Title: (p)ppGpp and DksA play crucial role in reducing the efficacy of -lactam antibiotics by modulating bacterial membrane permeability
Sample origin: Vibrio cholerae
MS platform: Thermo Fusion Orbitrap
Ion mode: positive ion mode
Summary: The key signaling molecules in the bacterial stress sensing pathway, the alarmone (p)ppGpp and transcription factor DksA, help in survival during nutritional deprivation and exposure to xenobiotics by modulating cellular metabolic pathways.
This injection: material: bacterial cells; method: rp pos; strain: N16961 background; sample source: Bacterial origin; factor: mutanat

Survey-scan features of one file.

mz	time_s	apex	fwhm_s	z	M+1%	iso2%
115.0391	290	2.1e4	7	-	-	-
549.7569	290	2.0e4	7	-	-	-
271.0327	290	1.8e4	16	-	-	-
320.1817	290	1.6e4	9	-	-	-
187.0713	290	1.3e4	23	-	-	-
469.0990	290	5.7e3	28	-	-	-
222.1489	290	5.6e3	7	-	-	-
559.0810	290	5.0e3	9	-	-	-
175.1108	290	3.1e3	18	-	-	-
318.1661	291	3.9e4	7	-	-	-
250.1034	291	2.6e4	19	-	-	-
460.2766	291	2.3e4	7	-	-	-
215.0662	291	2.3e4	19	-	-	-
348.6819	291	1.9e4	7	-	-	-
120.9808	291	1.1e4	25	-	-	-
522.2961	291	1.0e4	7	-	-	-
290.1711	291	1.0e4	18	-	-	-
283.1265	291	9.9e3	12	-	-	-
372.3192	291	5.7e3	51	-	-	-
247.1113	291	5.6e3	12	-	-	-
161.0961	291	5.6e3	30	-	-	-
175.1329	291	5.5e3	34	-	-	-
136.0758	291	5.4e3	16	-	-	-
274.1761	293	2.5e4	14	-	-	-
449.2558	293	2.3e4	7	-	-	-
165.0910	293	2.3e4	12	-	-	-
198.9849	293	2.1e4	184	-	-	-
286.1762	293	1.2e4	7	-	-	-
175.0900	293	1.1e4	11	-	-	-
130.0863	293	7.3e3	172	-	-	-
356.0695	293	6.0e3	107	-	-	-
165.1274	293	5.8e3	57	-	-	-
479.1434	293	5.6e3	27	-	-	-
346.1974	295	3.8e4	7	-	-	-
217.1047	295	2.8e4	7	-	-	-
195.1228	295	1.8e4	9	-	-	-
212.1212	295	1.3e4	7	-	-	-
398.1308	295	8.2e3	9	-	-	-
163.0605	295	7.3e3	199	-	-	-
520.1391	295	4.9e3	25	-	-	-
